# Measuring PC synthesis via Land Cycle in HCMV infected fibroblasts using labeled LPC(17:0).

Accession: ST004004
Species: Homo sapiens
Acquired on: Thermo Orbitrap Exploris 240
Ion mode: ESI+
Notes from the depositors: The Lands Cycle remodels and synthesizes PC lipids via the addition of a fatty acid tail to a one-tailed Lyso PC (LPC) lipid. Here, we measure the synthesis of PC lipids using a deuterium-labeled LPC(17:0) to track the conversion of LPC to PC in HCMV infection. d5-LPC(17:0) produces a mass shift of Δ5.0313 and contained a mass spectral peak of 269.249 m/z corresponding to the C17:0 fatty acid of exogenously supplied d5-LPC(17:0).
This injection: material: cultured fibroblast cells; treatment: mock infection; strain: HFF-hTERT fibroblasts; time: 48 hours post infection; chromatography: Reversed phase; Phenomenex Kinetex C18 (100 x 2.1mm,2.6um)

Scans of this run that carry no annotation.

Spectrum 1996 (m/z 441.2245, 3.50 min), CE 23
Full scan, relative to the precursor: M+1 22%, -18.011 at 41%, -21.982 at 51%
strong (>30%): 441.2240
medium (5-30%): 156.1423
weak (<5%): 276.7454 223.9633

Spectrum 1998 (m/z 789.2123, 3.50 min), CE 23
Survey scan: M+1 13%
strong (>30%): 772.1846
medium (5-30%): 771.1848 194.0533 193.0496
weak (<5%): 195.0549

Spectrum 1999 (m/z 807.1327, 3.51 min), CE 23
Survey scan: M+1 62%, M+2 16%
strong (>30%): 807.1392 425.4822 415.0527 352.4525 172.6790 109.7357

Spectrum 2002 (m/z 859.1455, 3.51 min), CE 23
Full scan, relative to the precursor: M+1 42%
strong (>30%): 791.1577
medium (5-30%): 214.1226 186.2107 130.1270 95.8758 91.9351

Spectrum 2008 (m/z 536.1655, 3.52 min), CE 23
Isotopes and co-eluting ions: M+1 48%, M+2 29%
strong (>30%): 503.1069 299.0619
medium (5-30%): 456.2704 415.0367 313.3467 281.0513 263.7031 253.1691 167.0548 135.0793 104.9081 103.9896 103.9509

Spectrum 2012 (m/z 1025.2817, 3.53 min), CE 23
strong (>30%): 1008.2545
medium (5-30%): 1007.2542 944.2484 934.1497 792.1597 791.1590 599.1154 447.6924 432.2634 387.0987 309.1808 202.0658

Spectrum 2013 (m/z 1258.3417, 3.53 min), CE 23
strong (>30%): 1241.3129 792.1641 791.1594
medium (5-30%): 1173.6724 1022.7407 793.1688 599.1149 554.6749 273.0353 255.0579 242.8930

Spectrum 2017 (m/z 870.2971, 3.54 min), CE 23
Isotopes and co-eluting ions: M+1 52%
strong (>30%): 102.1277
medium (5-30%): 834.2701 624.6347 463.7648 411.3174 111.9270 95.0453
weak (<5%): 164.8118

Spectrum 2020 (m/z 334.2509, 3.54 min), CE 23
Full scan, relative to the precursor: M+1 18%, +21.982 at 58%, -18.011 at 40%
strong (>30%): 237.3679 218.5113 133.6951 114.4393 103.9770 50.7075

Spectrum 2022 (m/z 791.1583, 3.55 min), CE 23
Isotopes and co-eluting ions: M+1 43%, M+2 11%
strong (>30%): 791.1575

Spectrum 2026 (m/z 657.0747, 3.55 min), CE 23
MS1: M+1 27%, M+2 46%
strong (>30%): 80.9478
medium (5-30%): 599.1174 582.2602 536.7972 273.3251 270.2827 270.2639 164.1446 163.8593 93.0663

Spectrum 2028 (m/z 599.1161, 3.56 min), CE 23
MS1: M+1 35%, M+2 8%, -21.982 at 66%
strong (>30%): 599.1154

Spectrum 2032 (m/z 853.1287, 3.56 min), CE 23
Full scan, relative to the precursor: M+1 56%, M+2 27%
strong (>30%): 853.1288
medium (5-30%): 825.1368 793.1616 781.1098
weak (<5%): 429.1420 314.8439 202.8223 199.2196 144.0379

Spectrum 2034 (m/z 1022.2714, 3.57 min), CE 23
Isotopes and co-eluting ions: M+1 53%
strong (>30%): 1005.2449
medium (5-30%): 429.1180 385.0919 193.0496
weak (<5%): 1006.2436 961.2186

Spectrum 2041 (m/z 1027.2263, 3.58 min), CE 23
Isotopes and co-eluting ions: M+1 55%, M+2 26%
strong (>30%): 1027.2262
weak (<5%): 837.7607 793.1744 792.1596 791.1599 740.6407 738.1827 636.4427 609.4893 599.1151 248.8657 190.0800 111.9296

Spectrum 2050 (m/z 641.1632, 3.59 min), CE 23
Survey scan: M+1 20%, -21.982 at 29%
strong (>30%): 641.1628
weak (<5%): 529.9841 527.9321 235.0324

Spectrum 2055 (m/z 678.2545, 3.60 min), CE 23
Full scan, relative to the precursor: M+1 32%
strong (>30%): 560.9518 306.1323 221.1610 201.0261 194.9099

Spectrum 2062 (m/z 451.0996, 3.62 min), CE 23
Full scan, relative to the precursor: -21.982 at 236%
strong (>30%): 451.0999
medium (5-30%): 417.8755 354.8355 180.8871 134.9950 131.9607 126.9006 76.9569

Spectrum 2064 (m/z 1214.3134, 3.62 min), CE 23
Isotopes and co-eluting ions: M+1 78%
strong (>30%): 1197.2867
medium (5-30%): 1198.2815 792.1628 791.1556 621.1625 577.1360 385.0922 193.0497
weak (<5%): 1153.2697 599.1168 429.1187

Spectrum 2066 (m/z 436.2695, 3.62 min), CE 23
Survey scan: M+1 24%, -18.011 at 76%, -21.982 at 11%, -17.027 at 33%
strong (>30%): 263.9149 245.1150 241.0002 171.9174

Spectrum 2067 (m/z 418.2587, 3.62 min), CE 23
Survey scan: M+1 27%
strong (>30%): 361.6788 328.8228 298.9584 259.1109 246.2886 238.0915 186.9384 162.0139 158.0762 152.8068 65.0290 53.9601

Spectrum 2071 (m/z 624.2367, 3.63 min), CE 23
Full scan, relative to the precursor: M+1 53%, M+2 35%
strong (>30%): 547.1650 533.9944 531.6877 455.5381 382.8173 245.9718 131.1405

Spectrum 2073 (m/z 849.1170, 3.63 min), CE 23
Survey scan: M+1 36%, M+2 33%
strong (>30%): 792.1613
medium (5-30%): 791.1584 733.0928 134.9243
weak (<5%): 635.4913 595.9349 500.3549 361.9772 311.2864 111.1067 101.9565

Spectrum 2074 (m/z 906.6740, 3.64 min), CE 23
strong (>30%): 791.1585 762.7983 703.3763 547.6483 431.1211 429.0895 359.0284 355.0700 299.0624 239.0941 175.9665 117.0910

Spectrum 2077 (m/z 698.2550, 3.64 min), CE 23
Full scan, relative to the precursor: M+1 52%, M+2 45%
strong (>30%): 522.4250 369.1218 299.0616 295.1029 239.0954 225.0434 221.0847 144.9757 83.0905

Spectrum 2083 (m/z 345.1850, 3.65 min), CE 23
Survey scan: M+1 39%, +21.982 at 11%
strong (>30%): 322.3661 129.1269 79.9471 79.0416

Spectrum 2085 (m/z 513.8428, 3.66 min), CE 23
strong (>30%): 298.2425 208.6935 193.2870 192.0352 191.9806 106.1524 84.3664 81.1676

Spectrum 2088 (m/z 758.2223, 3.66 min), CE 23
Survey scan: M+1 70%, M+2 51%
strong (>30%): 503.1067 429.0887 415.0367 359.0282 355.0699 299.0618 281.0508
medium (5-30%): 758.2252 475.0031 341.0172 295.1033 239.0957 225.0435 221.0841 167.0557 149.0449
weak (<5%): 551.4541 286.2485 216.0253

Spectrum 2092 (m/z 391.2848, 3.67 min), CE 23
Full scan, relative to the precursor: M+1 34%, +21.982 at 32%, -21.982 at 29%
strong (>30%): 170.2182 104.0375 96.8680 66.0171

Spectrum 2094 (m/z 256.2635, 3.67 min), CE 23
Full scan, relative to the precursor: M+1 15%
strong (>30%): 256.2634

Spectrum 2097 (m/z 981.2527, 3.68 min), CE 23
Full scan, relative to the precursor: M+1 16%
strong (>30%): 964.2275
medium (5-30%): 964.3503 963.2285 792.1633 791.1578 599.1151 387.0983 386.0959 385.0898 193.0498
weak (<5%): 915.0833 899.5193 793.1584 388.1018 363.1000 335.8548 194.0523

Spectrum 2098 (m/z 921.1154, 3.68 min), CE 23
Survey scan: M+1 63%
strong (>30%): 791.1574
medium (5-30%): 740.3442 703.3759
weak (<5%): 495.9342 402.0858 302.9260 180.8569 100.9925

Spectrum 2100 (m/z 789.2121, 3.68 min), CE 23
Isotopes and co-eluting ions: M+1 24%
strong (>30%): 772.1848
medium (5-30%): 771.1804 194.0534 193.0495
weak (<5%): 195.0545

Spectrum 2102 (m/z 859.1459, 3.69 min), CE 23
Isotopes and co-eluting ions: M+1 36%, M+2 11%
strong (>30%): 791.1588
medium (5-30%): 792.1682 428.7740 143.1029

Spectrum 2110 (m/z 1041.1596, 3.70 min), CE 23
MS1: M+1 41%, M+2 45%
strong (>30%): 983.2003
medium (5-30%): 984.2051 791.1592
weak (<5%): 792.1604

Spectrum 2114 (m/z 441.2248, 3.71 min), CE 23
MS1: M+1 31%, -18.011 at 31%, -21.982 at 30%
strong (>30%): 441.2248
weak (<5%): 427.4583 311.2967 292.1796 241.9611 220.7745 67.9496 64.9632

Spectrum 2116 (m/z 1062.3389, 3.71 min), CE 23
strong (>30%): 792.1618 791.1569
medium (5-30%): 983.1998 932.1900 805.9843 719.0051 714.7326 497.1562 407.2529 353.0684 311.9096 169.1309 121.8530

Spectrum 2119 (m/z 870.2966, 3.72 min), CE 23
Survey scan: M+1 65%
strong (>30%): 102.1277
medium (5-30%): 507.7747
weak (<5%): 596.3728 342.9475

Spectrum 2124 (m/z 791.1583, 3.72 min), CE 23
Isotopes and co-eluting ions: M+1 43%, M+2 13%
strong (>30%): 791.1576

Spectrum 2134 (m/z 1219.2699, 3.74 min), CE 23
strong (>30%): 1219.2681
medium (5-30%): 791.1556
weak (<5%): 984.2025 983.1965 792.1624 568.6379 523.1918 490.4168 424.2038 383.4738 220.1844 161.9795

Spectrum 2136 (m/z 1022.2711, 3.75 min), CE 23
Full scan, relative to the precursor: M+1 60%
strong (>30%): 1005.2445
medium (5-30%): 1006.2468 429.1181 385.0913 193.0497

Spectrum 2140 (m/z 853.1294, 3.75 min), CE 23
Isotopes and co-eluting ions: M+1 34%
strong (>30%): 853.1277
medium (5-30%): 825.1320
weak (<5%): 772.0218 595.5935 554.1083 501.5043 390.2475 271.0259 246.9662 182.0665

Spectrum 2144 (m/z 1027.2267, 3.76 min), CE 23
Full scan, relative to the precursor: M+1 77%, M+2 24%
strong (>30%): 1027.2267
medium (5-30%): 791.1590
weak (<5%): 792.1626 518.0231 502.1450 402.0565 395.2626 299.0986 240.3044

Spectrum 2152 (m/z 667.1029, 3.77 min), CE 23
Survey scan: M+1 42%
strong (>30%): 203.0850
medium (5-30%): 280.1001 261.8834 101.9994

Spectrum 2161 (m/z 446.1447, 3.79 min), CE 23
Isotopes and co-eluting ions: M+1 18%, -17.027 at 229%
strong (>30%): 253.3189 192.0334 153.1305 134.9154 58.0757

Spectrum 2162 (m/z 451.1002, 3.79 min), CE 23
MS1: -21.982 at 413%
strong (>30%): 451.0995
medium (5-30%): 166.0024 125.0240 116.8616 65.0619

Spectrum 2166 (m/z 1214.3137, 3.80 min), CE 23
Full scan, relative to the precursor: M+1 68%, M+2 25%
strong (>30%): 1197.2860
medium (5-30%): 1198.2881 791.1572 621.1589 577.1343 429.1188 385.0916 193.0496
weak (<5%): 792.1641

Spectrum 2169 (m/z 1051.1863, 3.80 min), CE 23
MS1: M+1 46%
strong (>30%): 983.1970 791.1599
medium (5-30%): 984.2058 939.7216 813.3755 792.1606 791.2424 393.7202 260.2310 247.7667

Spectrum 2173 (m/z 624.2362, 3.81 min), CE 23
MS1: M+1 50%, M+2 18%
strong (>30%): 436.4535 387.4458 374.1097 326.1964 296.8675 295.1021 271.1726 244.7581 239.0944 165.8953 119.8746 72.9380

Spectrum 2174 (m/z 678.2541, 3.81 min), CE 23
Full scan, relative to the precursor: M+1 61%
strong (>30%): 536.7429 357.9136 275.3440 260.2449 223.9131 196.0187 120.9323

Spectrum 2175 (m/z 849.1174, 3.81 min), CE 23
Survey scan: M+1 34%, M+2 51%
strong (>30%): 791.1578
weak (<5%): 356.0664 280.9566 151.8194 130.1512

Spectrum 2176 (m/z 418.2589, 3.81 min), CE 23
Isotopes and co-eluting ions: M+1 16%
strong (>30%): 313.8543 265.0738 191.1095

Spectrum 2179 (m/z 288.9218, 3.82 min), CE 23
strong (>30%): 203.0853 90.9767
medium (5-30%): 220.9350 202.0659 131.0484

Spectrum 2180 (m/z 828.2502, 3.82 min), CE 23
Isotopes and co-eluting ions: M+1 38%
strong (>30%): 811.2214
medium (5-30%): 365.2164 345.1485 280.1263 215.0770 210.8865 97.9361

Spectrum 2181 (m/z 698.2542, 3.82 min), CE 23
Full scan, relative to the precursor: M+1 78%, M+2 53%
strong (>30%): 369.1231 295.1032 239.0949 221.0841
medium (5-30%): 372.9696

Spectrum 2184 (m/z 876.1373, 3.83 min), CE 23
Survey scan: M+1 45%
strong (>30%): 791.1580
medium (5-30%): 792.1599
weak (<5%): 718.5690 133.1481

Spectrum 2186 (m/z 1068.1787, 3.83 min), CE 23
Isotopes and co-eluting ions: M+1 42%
strong (>30%): 983.2001
medium (5-30%): 984.2094 792.1711 791.1583
weak (<5%): 1028.4147 789.3248 599.1166 425.1023 217.9169

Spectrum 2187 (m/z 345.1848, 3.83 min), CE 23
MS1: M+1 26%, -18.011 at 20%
strong (>30%): 246.6890 183.3524 182.3958 171.0259 168.4717 165.5866 164.5299 131.6103 74.3016 74.2882 57.4145

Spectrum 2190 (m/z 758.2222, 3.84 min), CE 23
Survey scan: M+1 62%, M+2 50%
strong (>30%): 503.1071 429.0883 415.0361 359.0286 355.0698 299.0617
medium (5-30%): 341.0190 295.1034 281.0504 239.0951 225.0432 221.0847 167.0555 149.0452 80.9482
weak (<5%): 500.8318 314.0844 312.1054 172.9686 172.9586 147.8766 117.1403

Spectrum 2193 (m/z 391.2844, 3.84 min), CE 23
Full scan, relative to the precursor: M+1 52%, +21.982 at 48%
strong (>30%): 228.0654 161.4803 133.5175 126.2226 123.3977 82.7244 60.7652

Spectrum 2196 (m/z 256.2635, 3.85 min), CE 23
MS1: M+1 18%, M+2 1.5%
strong (>30%): 256.2634

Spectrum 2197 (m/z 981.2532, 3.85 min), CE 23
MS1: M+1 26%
strong (>30%): 964.2275
medium (5-30%): 963.2318 791.1613 387.0986 386.0948 385.0925 193.0501
weak (<5%): 793.1642 388.1002

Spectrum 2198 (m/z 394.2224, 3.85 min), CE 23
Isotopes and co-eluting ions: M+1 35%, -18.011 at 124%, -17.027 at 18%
strong (>30%): 230.2688 203.8988 203.0703 60.9904 56.0044
